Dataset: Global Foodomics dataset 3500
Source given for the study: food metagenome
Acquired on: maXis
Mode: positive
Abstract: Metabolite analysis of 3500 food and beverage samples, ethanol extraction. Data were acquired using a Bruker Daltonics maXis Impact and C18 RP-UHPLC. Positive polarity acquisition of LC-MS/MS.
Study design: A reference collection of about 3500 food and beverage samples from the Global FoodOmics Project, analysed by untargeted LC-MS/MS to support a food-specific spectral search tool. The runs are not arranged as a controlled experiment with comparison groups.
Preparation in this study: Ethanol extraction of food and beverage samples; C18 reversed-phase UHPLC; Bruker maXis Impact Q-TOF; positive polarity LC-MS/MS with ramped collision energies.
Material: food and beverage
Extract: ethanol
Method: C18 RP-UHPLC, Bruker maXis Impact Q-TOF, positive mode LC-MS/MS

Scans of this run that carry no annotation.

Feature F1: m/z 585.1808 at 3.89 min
peaks = {203.0523: 10, 221.0794: 15, 222.0857: 4, 423.1275: 100, 424.1301: 20, 425.1287: 5, 558.0157: 6, 585.1782: 53}

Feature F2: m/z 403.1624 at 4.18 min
peaks = {129.0165: 19, 139.0041: 15, 157.0131: 9, 403.1624: 100}

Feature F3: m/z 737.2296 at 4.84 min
peaks = {175.0367: 11, 207.0654: 100, 208.0695: 11, 209.0694: 3, 351.1113: 6, 369.1146: 5, 644.0060: 2}

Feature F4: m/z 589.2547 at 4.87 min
peaks = {137.0583: 21, 147.0429: 24, 201.0559: 20, 277.0866: 11, 305.0811: 58, 306.0854: 16, 325.1077: 19, 337.1067: 100, 338.1122: 24, 443.2148: 17}

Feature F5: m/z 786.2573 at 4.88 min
peaks = {190.0634: 4, 221.0804: 100, 222.0833: 21, 250.0708: 2, 268.0786: 9, 365.1224: 4, 383.1268: 4, 404.1355: 20, 405.1393: 4, 786.2665: 4}

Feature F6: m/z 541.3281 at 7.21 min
peaks = {86.0930: 4, 104.1078: 13, 146.9844: 15, 339.2877: 23, 485.2622: 100, 486.2628: 7, 539.3200: 26}

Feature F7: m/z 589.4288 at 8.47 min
peaks = {80.9470: 4, 411.3591: 5, 589.4316: 100}

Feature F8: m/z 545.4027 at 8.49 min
peaks = {545.4016: 100}

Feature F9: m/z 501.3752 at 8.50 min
peaks = {499.3734: 10, 501.3764: 100}

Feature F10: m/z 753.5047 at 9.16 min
peaks = {184.0731: 100, 306.2807: 5, 337.2744: 13, 338.2780: 2}

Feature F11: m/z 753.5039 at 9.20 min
peaks = {184.0732: 100, 306.2802: 4, 337.2737: 14, 338.2756: 3}

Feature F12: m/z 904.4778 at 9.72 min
peaks = {303.9839: 6, 305.9818: 100, 306.9813: 16, 307.9794: 5, 575.5052: 6, 599.5003: 5, 901.6674: 5, 901.7263: 27, 902.7395: 21, 904.4785: 45}

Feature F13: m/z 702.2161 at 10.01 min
peaks = {223.0630: 43, 225.0435: 22, 285.0097: 31, 299.0607: 60, 355.0691: 100, 356.0697: 34, 357.0685: 23, 359.0291: 43, 360.0299: 25, 371.0991: 27}

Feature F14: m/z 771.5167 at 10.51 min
peaks = {184.0726: 33, 263.2366: 18, 313.2721: 19, 337.2739: 43, 433.2322: 69, 457.2315: 92, 458.2368: 22, 599.5018: 100, 600.5059: 48, 769.4944: 27}

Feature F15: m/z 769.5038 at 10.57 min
peaks = {184.0736: 21, 195.0036: 19, 313.2747: 32, 337.2728: 33, 433.2345: 86, 457.2335: 100, 458.2332: 17, 599.5018: 62, 600.5064: 29, 769.4989: 43}

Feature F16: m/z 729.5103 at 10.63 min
peaks = {313.2738: 100, 314.2781: 13, 315.2810: 4, 337.2737: 68, 338.2755: 15, 590.5132: 5, 711.4888: 8, 712.4874: 6}

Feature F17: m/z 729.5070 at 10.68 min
peaks = {121.0992: 5, 123.1162: 5, 239.2340: 7, 306.2822: 7, 313.2725: 99, 314.2746: 15, 337.2743: 100, 338.2733: 15, 711.4915: 16, 712.4991: 5}

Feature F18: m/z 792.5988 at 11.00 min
peaks = {184.0722: 10, 313.2790: 4, 337.2708: 6, 339.2860: 3, 437.2039: 7, 457.2309: 5, 459.2461: 3, 461.1984: 8, 462.2042: 3, 792.5963: 100}

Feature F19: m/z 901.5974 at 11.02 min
peaks = {87.0441: 4, 305.9750: 3, 307.2650: 3, 359.2026: 3, 417.2466: 4, 433.2331: 3, 599.5146: 3, 707.4572: 4, 899.1180: 5, 901.5995: 100}

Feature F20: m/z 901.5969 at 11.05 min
peaks = {157.1217: 4, 200.1236: 3, 433.2333: 5, 475.2927: 2, 533.3257: 4, 707.4547: 5, 881.5807: 3, 899.6202: 2, 901.5936: 100}

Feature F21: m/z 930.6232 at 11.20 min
peaks = {157.1206: 3, 417.2381: 4, 591.3693: 4, 707.4517: 4, 760.4892: 6, 823.5383: 3, 881.5721: 3, 928.1300: 3, 928.6371: 5, 930.6183: 100}

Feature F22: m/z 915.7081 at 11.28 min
peaks = {109.0996: 2, 121.1031: 2, 317.2083: 8, 318.2128: 2, 635.4688: 13, 911.7200: 2, 912.7606: 3, 915.7059: 100}

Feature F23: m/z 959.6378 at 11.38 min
peaks = {533.3289: 4, 592.3765: 6, 649.4197: 5, 823.5435: 4, 881.5790: 4, 901.7292: 4, 902.7377: 6, 957.1601: 6, 957.6720: 4, 959.6418: 100}

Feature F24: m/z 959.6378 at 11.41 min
peaks = {99.0804: 3, 475.2837: 4, 649.4117: 5, 765.5109: 4, 881.5922: 3, 895.6782: 5, 901.7236: 4, 956.7648: 3, 957.6628: 7, 959.6374: 100}

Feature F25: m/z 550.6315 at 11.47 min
peaks = {135.6957: 5, 550.6307: 100}

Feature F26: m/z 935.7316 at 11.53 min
peaks = {597.4894: 6, 637.4859: 5, 639.4975: 5, 769.4930: 6, 847.6387: 17, 848.6475: 17, 917.7205: 9, 918.7220: 5, 933.7062: 8, 935.7297: 100}

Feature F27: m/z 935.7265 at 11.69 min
peaks = {335.2162: 5, 653.4755: 6, 795.6164: 4, 847.6412: 29, 848.6501: 20, 849.6509: 8, 917.7181: 14, 918.7266: 12, 933.7184: 12, 935.7322: 100}

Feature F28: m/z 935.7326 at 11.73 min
peaks = {317.2077: 8, 653.4775: 8, 766.6060: 7, 795.6129: 7, 847.6443: 44, 848.6485: 23, 917.7207: 19, 918.7289: 16, 933.7184: 13, 935.7346: 100}

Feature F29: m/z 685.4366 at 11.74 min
peaks = {685.4371: 100}

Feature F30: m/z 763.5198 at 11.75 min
peaks = {101.0711: 100, 102.0747: 8, 306.2798: 11, 313.2692: 10, 337.2694: 6, 437.2009: 14, 457.2315: 19, 459.2508: 13, 760.4841: 38, 761.4935: 17}

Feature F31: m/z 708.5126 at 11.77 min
peaks = {439.2054: 15, 495.2662: 69, 496.2704: 28, 551.3292: 100, 552.3318: 39, 607.3907: 99, 608.3941: 41, 663.4548: 84, 664.4593: 45, 665.4614: 9}

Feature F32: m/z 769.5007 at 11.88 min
peaks = {313.2761: 8, 337.2750: 20, 415.2126: 10, 433.2338: 54, 434.2312: 12, 439.2164: 12, 457.2332: 44, 458.2336: 13, 459.2407: 6, 769.5000: 100}

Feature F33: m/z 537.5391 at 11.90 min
peaks = {254.2478: 2, 281.2961: 11, 282.2789: 100, 283.2817: 23, 299.3079: 21, 300.3075: 4, 381.8033: 3, 535.3338: 3, 537.5375: 5}

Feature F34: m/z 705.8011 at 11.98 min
peaks = {475.2982: 8, 495.2682: 20, 510.3234: 6, 539.3401: 6, 551.3274: 30, 552.3371: 9, 607.3918: 28, 663.4666: 19, 690.1322: 5, 705.8000: 100}

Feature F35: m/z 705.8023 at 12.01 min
peaks = {475.2903: 6, 495.2538: 6, 551.3306: 12, 607.3911: 13, 608.3961: 6, 663.4555: 10, 664.4722: 5, 690.4666: 8, 690.8015: 4, 705.7988: 100}

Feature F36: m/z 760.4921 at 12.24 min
peaks = {306.2807: 10, 337.2719: 9, 437.2061: 47, 438.2119: 10, 457.2304: 38, 459.2464: 24, 460.2549: 10, 757.4769: 6, 757.6254: 6, 760.4859: 100}

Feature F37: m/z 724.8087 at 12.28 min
peaks = {394.7455: 8, 423.2626: 7, 425.2240: 7, 481.3044: 7, 685.4367: 75, 686.4409: 29, 709.4783: 13, 709.8159: 15, 721.5042: 7, 724.8095: 100}

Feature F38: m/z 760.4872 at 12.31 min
peaks = {101.0717: 12, 337.2792: 7, 437.2029: 30, 438.2008: 5, 457.2349: 26, 459.2516: 19, 460.2484: 6, 756.9887: 5, 757.4926: 8, 760.4878: 100}

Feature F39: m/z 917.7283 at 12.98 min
peaks = {319.2237: 9, 597.5070: 2, 600.4994: 2, 621.4896: 2, 637.4824: 8, 638.4791: 2, 917.7225: 100}
